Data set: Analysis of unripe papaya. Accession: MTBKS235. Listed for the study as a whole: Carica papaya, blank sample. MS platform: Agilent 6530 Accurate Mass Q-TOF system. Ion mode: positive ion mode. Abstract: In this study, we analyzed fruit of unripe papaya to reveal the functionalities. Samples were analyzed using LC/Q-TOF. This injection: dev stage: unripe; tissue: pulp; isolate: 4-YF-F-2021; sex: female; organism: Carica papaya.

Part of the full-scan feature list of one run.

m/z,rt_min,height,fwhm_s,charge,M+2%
229.152,2.96,4.5e3,4,-,-
344.132,2.97,3.8e4,4,1,-
130.049,2.97,3.5e4,3,1,-
268.103,2.97,1.1e4,5,-,-
183.082,2.97,7.6e3,4,-,-
326.121,2.97,7.0e3,4,-,-
450.116,2.97,5.8e3,4,-,-
129.018,2.97,5.5e3,5,-,-
446.151,2.97,4.9e3,4,1,-
136.074,2.98,1.2e4,3,-,-
422.209,2.98,4.5e3,5,-,-
284.097,2.98,4.1e3,2,-,-
294.153,2.99,4.5e5,5,1,2
202.143,2.99,8.0e4,4,1,-
182.080,2.99,6.1e4,3,-,-
165.053,2.99,1.3e4,4,-,-
176.091,2.99,7.4e3,4,-,-
288.062,2.99,6.6e3,4,-,-
381.184,2.99,5.2e3,4,-,-
276.143,2.99,1.1e5,5,1,3
230.135,2.99,7.7e3,5,-,-
292.065,2.99,6.0e3,5,-,-
132.101,3.02,1.6e5,4,1,1
86.097,3.02,3.9e4,4,1,-
127.071,3.10,6.1e3,6,-,-
295.127,3.13,7.3e3,1,-,-
228.137,3.13,4.6e4,1,-,-
127.017,3.17,4.4e3,4,-,-
109.999,3.18,7.0e3,5,-,-
127.061,3.19,6.2e3,5,-,-
276.142,3.21,1.1e4,2,-,-
294.153,3.21,3.8e4,2,1,-
132.102,3.26,1.8e5,5,1,1
86.097,3.26,3.7e4,5,-,-
182.028,3.26,6.9e3,4,-,-
158.964,3.33,4.9e3,14,-,-
228.158,3.37,2.6e4,6,1,-
184.059,3.38,6.9e3,7,-,-
127.071,3.47,6.7e3,23,-,-
158.967,3.52,5.1e3,2,-,-
158.965,3.81,6.0e3,35,1,-
270.133,3.88,1.0e4,5,1,-
270.134,3.93,7.3e3,8,1,-
127.026,3.93,5.4e3,50,-,-
127.024,4.11,4.7e3,1,-,-
158.964,4.13,6.1e3,12,-,-
158.965,4.29,6.2e3,16,-,-
158.965,4.58,5.9e3,14,-,-
158.963,4.72,5.7e3,1,-,-
328.138,4.82,1.5e4,33,-,-
158.964,4.83,6.1e3,13,-,-
127.024,5.04,5.6e3,5,-,-
272.186,5.16,4.2e3,12,-,-
328.140,5.36,8.0e3,8,-,-
166.086,5.50,5.2e4,12,-,-
120.081,5.51,1.8e4,12,1,-
167.089,5.53,6.0e3,12,-,-
127.072,5.77,7.2e3,167,-,-
328.135,5.79,4.2e3,3,-,-
158.965,5.96,6.6e3,82,1,-
127.074,6.37,6.4e3,1,-,-
121.051,6.43,1.8e4,1,-,-
922.010,6.43,1.9e5,1,1,-
158.965,6.44,6.3e3,11,-,-
127.025,6.46,6.1e3,149,-,-
151.035,6.60,5.7e3,219,-,-
220.118,6.62,4.1e3,12,-,-
127.024,6.65,6.1e3,30,-,-
158.964,6.68,6.5e3,16,-,-
158.965,6.82,6.2e3,4,-,-
110.009,6.87,1.0e4,156,-,-
922.010,6.91,2.0e4,1,-,-
121.051,6.91,7.0e3,1,-,-
127.072,7.02,7.5e3,40,-,-
141.005,7.14,4.3e3,15,-,-
151.034,7.95,6.2e3,68,-,-
168.049,8.00,4.1e3,36,-,-
158.964,8.08,7.1e3,76,-,-
158.964,8.74,6.8e3,119,-,-
168.047,9.14,5.2e4,20,1,-
330.099,9.17,1.3e4,19,-,-
473.050,9.19,4.1e3,24,-,-
432.024,9.20,8.6e3,24,-,-
370.231,9.67,4.3e3,22,-,-
125.985,9.75,4.1e3,174,-,-
151.034,10.22,6.0e3,130,-,-
158.964,10.24,6.7e3,18,-,-
151.035,10.73,6.6e3,78,-,-
127.024,11.01,7.1e3,311,-,-
141.958,11.12,1.2e4,617,-,-
158.965,11.19,7.2e3,72,-,-
110.008,11.23,1.2e4,272,-,-
168.050,11.26,4.2e3,57,-,-
149.952,11.33,4.1e3,49,-,-
97.969,11.49,4.2e3,344,-,-
151.035,11.63,6.5e3,73,-,-
158.965,11.70,7.0e3,66,-,-
110.009,11.73,1.1e4,323,-,-
125.986,11.81,4.1e3,98,-,-
127.024,12.47,6.4e3,265,-,-
158.967,12.71,5.4e3,1,-,-
151.035,12.86,5.5e3,10,-,-
158.964,12.87,5.5e3,132,-,-
151.035,13.15,5.4e3,55,-,-
114.091,13.32,4.1e3,10,-,-
418.245,13.62,5.2e4,12,1,5
299.099,13.69,6.3e3,8,-,-
298.097,13.71,4.3e4,7,-,-
188.071,13.82,9.9e3,7,1,-
205.097,13.83,1.8e4,7,1,-
419.252,13.90,6.8e3,2,-,-
151.036,14.24,4.5e3,3,-,-
256.190,14.39,5.8e3,7,-,-
418.243,14.39,3.5e5,7,1,4
155.154,14.57,4.6e3,9,-,-
158.964,14.93,4.3e3,14,-,-
412.280,14.94,1.0e4,6,1,5
922.010,15.09,3.1e4,3,1,4
158.964,15.13,4.3e3,19,-,-
130.159,15.23,1.9e4,5,1,-
272.185,15.41,9.9e3,7,1,-
256.189,15.88,9.4e5,7,1,2
238.178,15.90,9.2e3,6,-,-
420.184,16.17,4.2e3,5,1,-
388.252,16.18,6.9e3,7,-,-
193.142,16.20,4.5e3,31,-,-
372.200,16.25,1.1e4,5,1,5
238.070,16.37,1.0e4,5,1,-
432.277,16.58,7.4e3,5,-,-
136.075,16.59,4.2e3,6,-,-
310.185,16.84,4.3e3,5,-,-
256.189,16.88,4.5e3,11,-,-
476.306,16.92,5.6e3,2,1,-
258.205,17.15,9.9e3,4,-,-
247.184,17.41,2.3e4,6,2,-
238.179,17.51,1.0e5,4,2,-
475.350,17.51,6.6e4,4,1,-
247.187,17.55,5.0e3,2,-,-
238.685,17.66,4.4e3,2,2,-
374.144,18.06,4.0e4,4,1,4
141.958,18.15,5.7e3,243,-,-
183.185,18.30,1.7e4,5,-,-
270.205,18.31,2.4e4,5,1,-
150.091,18.41,5.5e3,5,-,-
239.188,18.42,6.0e3,5,2,-
477.369,18.42,5.6e3,4,1,-
251.186,18.54,1.3e4,10,-,-
354.178,18.57,7.2e3,4,-,-
399.142,18.67,9.7e3,4,-,-
457.122,18.67,4.3e3,5,-,-
251.184,18.69,5.6e3,5,-,-
182.190,18.88,1.2e4,11,-,-
403.259,19.07,5.3e3,5,-,-
149.045,19.29,5.2e3,106,-,-
151.035,19.53,5.0e3,411,-,-
164.136,19.63,9.7e3,18,-,-
163.133,19.67,1.0e5,18,-,-
107.071,19.68,2.3e4,18,-,-
89.060,19.68,1.1e4,17,-,-
101.096,19.68,5.2e3,17,-,-
180.159,19.69,5.7e3,18,-,-
241.204,19.84,4.2e3,5,-,-
110.009,19.87,7.9e3,105,-,-
410.202,19.94,4.9e3,4,-,-
207.159,20.20,6.6e3,9,1,-
127.072,20.45,8.6e3,285,-,-
163.127,20.69,6.8e3,2,-,-
121.051,20.72,2.2e4,1,-,-
922.010,20.72,1.6e5,1,1,-
163.130,20.73,6.2e3,1,-,-
151.030,20.74,4.5e3,3,-,-
141.954,20.78,4.7e3,4,-,-
163.132,20.82,6.8e3,26,1,-
171.149,21.06,7.1e3,15,-,-
186.221,21.14,1.2e4,8,-,-
922.010,21.18,2.4e4,2,1,4
121.051,21.18,8.6e3,1,-,-
110.008,21.60,8.8e3,330,-,-
151.034,21.69,5.1e3,327,-,-
188.199,22.07,1.0e4,4,1,-
143.069,22.12,4.9e3,11,-,-
127.072,22.13,8.8e3,213,-,-
175.096,22.14,4.7e3,10,1,-
127.023,22.42,4.8e3,330,-,-
141.958,22.48,5.3e3,303,1,-
244.189,22.94,1.0e4,5,1,-
226.178,22.94,6.2e3,4,1,-
264.230,23.13,8.3e3,4,1,-
59.050,23.53,5.5e3,7,-,-
115.111,23.53,4.5e3,7,-,-
191.163,23.55,1.3e4,7,-,-
115.075,23.75,4.9e3,6,-,-
221.137,23.77,4.1e3,5,1,-
308.206,23.97,4.3e3,6,-,-
163.075,24.08,7.6e4,13,-,-
164.078,24.30,2.2e4,7,1,-
240.130,24.31,3.5e4,7,1,-
261.109,24.31,5.8e4,9,1,2
59.050,24.31,2.3e4,7,1,-
163.075,24.32,2.0e5,7,-,-
239.127,24.32,2.5e5,7,-,-
117.091,24.32,2.9e4,7,-,-
277.083,24.33,1.2e4,10,1,-
270.169,24.33,9.1e3,11,-,-
123.044,24.33,4.2e3,8,-,-
205.143,24.44,3.7e4,7,-,-
87.044,24.44,1.5e4,7,-,-
222.169,24.44,7.9e3,7,1,-
206.146,24.47,4.4e3,7,-,-
163.129,24.54,6.1e3,74,-,-
229.198,24.80,5.4e3,16,-,-
274.273,24.81,1.4e4,4,1,-
228.195,24.84,3.5e4,16,-,-
192.137,24.93,4.4e3,6,-,-
230.247,24.93,5.1e3,5,1,-
237.112,25.03,5.9e3,7,-,-
223.062,25.33,4.9e3,6,-,-
115.075,25.38,1.3e4,6,-,-
237.111,25.38,1.9e4,6,1,-
254.137,25.38,4.8e3,6,-,-
158.153,25.39,1.9e4,6,-,-
272.256,25.39,5.1e3,5,1,-
249.204,25.52,6.5e3,9,1,-
219.186,25.57,6.9e3,6,1,-
253.085,25.70,5.5e3,5,-,-
261.109,25.93,4.2e3,25,-,-
214.252,26.10,4.5e3,6,1,-
426.138,26.13,6.3e3,6,-,-
445.231,26.13,2.6e4,6,1,8
267.122,26.13,1.4e4,6,-,-
121.064,26.13,9.0e3,6,-,-
281.101,26.13,4.8e3,6,-,-
409.160,26.14,1.5e4,7,1,-
105.070,26.14,7.5e3,6,-,-
369.168,26.14,4.7e3,6,1,-
387.179,26.14,3.3e5,6,1,-
404.205,26.14,3.2e5,6,1,4
418.221,26.14,4.7e4,7,1,-
513.243,26.14,8.3e3,7,1,-
432.234,26.15,5.9e3,7,1,-
425.134,26.16,2.5e4,7,-,-
389.184,26.16,1.2e4,6,-,-
178.121,26.17,5.4e3,6,1,-
431.215,26.17,6.1e3,7,-,-
163.116,26.23,4.1e3,2,-,-
231.229,26.25,5.5e3,2,-,-
163.059,26.26,5.7e3,2,-,-
127.060,26.26,6.2e3,2,-,-
141.958,26.35,4.2e3,102,-,-
239.127,26.43,6.5e3,82,1,-
468.306,26.58,8.4e3,5,1,7
387.178,26.60,1.3e4,5,1,-
110.008,26.94,7.2e3,223,-,-
223.096,26.97,4.7e3,6,-,-
149.023,26.98,6.2e3,6,1,-
177.054,26.99,1.1e4,6,-,-
387.178,27.05,7.6e3,13,1,-
151.035,27.05,4.5e3,200,-,-
302.304,27.09,1.9e4,5,1,-
640.343,27.21,4.5e3,10,1,10
329.004,27.24,1.3e4,8,1,38
327.007,27.25,1.4e4,7,-,-
127.072,27.34,7.8e3,309,1,-
219.194,27.65,1.0e4,6,-,-
107.070,27.66,5.9e3,6,-,-
432.238,27.79,1.5e4,5,1,-
415.211,27.79,1.7e4,5,1,7
446.251,27.79,4.2e3,3,1,-
446.254,27.79,4.8e3,3,1,-
520.339,27.81,1.5e4,5,1,7
239.129,27.84,6.4e3,18,-,-
129.127,28.01,1.3e4,6,1,-
111.117,28.02,6.8e3,6,-,-
520.339,28.15,1.3e5,5,1,6
496.338,28.55,9.6e3,5,1,-
69.070,28.64,4.2e3,6,-,-
199.168,28.64,3.0e4,6,1,-
111.117,28.65,2.0e4,7,1,-
285.154,28.65,4.3e3,7,-,-
532.346,28.93,4.1e3,5,1,-
537.302,28.93,4.0e3,5,1,-
496.339,28.96,1.5e5,5,1,5
231.158,28.97,1.4e4,6,-,-
239.128,29.09,6.4e3,93,-,-
304.299,29.13,3.8e4,5,1,-
297.081,29.24,5.9e3,6,-,-
223.063,29.26,5.1e3,5,1,-
330.335,29.38,3.6e4,5,1,4
221.117,29.38,4.2e3,6,-,-
270.314,29.40,5.2e3,7,1,-
163.131,29.41,5.1e3,195,-,-
515.365,29.50,4.9e3,7,1,-
922.010,29.52,1.1e4,3,1,4
493.855,29.58,4.7e3,6,1,-
493.353,29.59,7.9e3,7,1,-
471.840,29.64,4.9e3,1,2,-
471.340,29.66,1.2e4,6,2,-
522.358,29.67,1.9e4,2,-,-
522.353,29.69,2.4e4,4,1,6
449.325,29.75,1.4e4,7,2,-
267.158,29.83,1.0e4,6,1,-
427.312,29.84,1.6e4,7,2,-
405.299,29.95,1.4e4,7,2,-
792.563,29.95,4.3e3,6,1,-
749.540,30.02,4.4e3,6,-,-
748.537,30.05,8.2e3,6,-,-
404.277,30.11,7.3e3,6,-,-
337.215,30.13,4.5e3,6,-,-
418.292,30.13,5.0e3,6,-,-
704.511,30.14,8.5e3,7,1,-
660.486,30.24,7.7e3,7,-,-
402.356,30.33,9.3e3,6,1,7
616.460,30.35,8.6e3,7,1,10
207.173,30.45,5.7e3,7,1,-
572.434,30.45,9.6e3,7,1,-
226.215,30.49,1.1e4,5,1,-
528.408,30.55,1.1e4,7,-,-
267.171,30.56,6.6e3,6,1,-
279.230,30.59,9.2e3,6,-,-
484.382,30.65,1.2e4,6,1,6
440.356,30.77,1.1e4,7,-,-
396.330,30.85,1.0e4,7,-,-
327.077,30.85,8.8e3,6,1,-
372.345,30.92,5.2e3,5,-,-
335.278,30.94,4.2e3,6,-,-
352.305,30.97,7.8e3,7,-,-
308.279,31.00,6.1e3,7,-,-
291.252,31.01,4.5e3,7,-,-
247.225,31.06,5.4e3,7,1,-
460.324,31.09,6.1e3,5,-,-
284.330,31.14,1.0e4,9,-,-
332.330,31.15,1.1e4,6,1,5
435.294,31.18,5.0e3,6,1,-
452.321,31.18,2.1e5,5,1,5
295.226,31.26,9.0e3,7,-,-
358.366,31.52,4.1e4,5,1,4
295.225,31.53,9.7e3,5,-,-
524.369,31.61,4.0e3,6,-,-
298.179,31.65,5.7e3,6,-,-
295.225,31.73,4.7e3,6,-,-
330.263,31.84,6.2e3,23,-,-
465.280,31.89,4.4e3,7,1,-
460.324,31.89,4.8e3,7,1,-
259.189,31.99,9.4e3,6,-,-
326.376,32.01,5.0e3,5,-,-
163.131,32.09,5.9e3,266,1,-
389.110,32.09,1.2e4,6,1,27
223.062,32.10,4.2e3,6,-,-
371.099,32.11,2.2e4,5,1,25
297.081,32.11,1.1e4,5,1,18
163.074,32.11,2.3e4,8,1,-
343.152,32.11,1.7e4,7,1,-
360.179,32.11,6.6e3,6,-,-
374.194,32.11,5.9e3,7,1,-
361.221,32.32,4.7e3,5,-,-
340.392,32.35,2.7e4,5,1,-
522.246,32.36,4.2e3,5,1,-
430.387,32.37,6.0e3,6,-,-
228.231,32.49,5.5e4,6,1,-
226.096,32.52,4.7e3,6,-,-
273.184,32.53,1.2e4,6,1,-
301.140,32.65,6.9e3,6,1,-
279.158,32.65,2.2e5,6,1,2
149.023,32.65,1.1e5,6,1,-
205.085,32.66,7.3e4,6,1,1
310.200,32.66,4.5e3,8,-,-
317.114,32.66,4.1e3,7,1,-
400.376,32.85,8.6e3,5,1,-
360.360,32.87,4.2e3,6,-,-
324.287,32.99,4.9e3,5,1,-
418.294,33.03,6.3e3,6,-,-
312.361,33.04,2.5e4,9,1,3
254.247,33.27,1.0e5,6,1,2
370.200,33.27,2.0e4,5,1,5
600.465,33.45,4.5e3,7,1,-
300.991,33.47,4.9e3,7,-,-
242.247,33.50,7.0e3,11,1,-
369.123,33.56,5.0e3,6,1,-
254.247,33.57,1.1e4,8,1,-
556.440,33.58,5.7e3,6,-,-
512.413,33.70,7.2e3,7,-,-
337.215,33.73,4.1e3,6,1,-
468.387,33.80,8.8e3,6,1,-
239.127,33.81,7.2e3,349,-,-
424.361,33.90,1.1e4,6,1,-
242.246,33.91,4.0e3,6,1,-
461.283,33.92,4.4e3,6,-,-
425.212,33.92,1.1e4,6,-,-
441.186,33.92,7.7e3,6,1,-
361.220,33.92,4.3e3,6,-,-
434.272,33.93,1.9e4,5,1,5
403.230,33.93,8.8e4,5,1,4
329.158,33.94,1.6e4,6,-,-
792.557,33.98,7.2e3,29,1,19
306.264,33.98,5.5e3,6,1,-
380.335,33.99,1.4e4,7,1,-
289.237,33.99,1.1e4,6,1,-
363.308,33.99,4.9e3,6,-,-
797.513,33.99,4.4e3,30,-,-
171.144,34.01,4.1e3,11,-,-
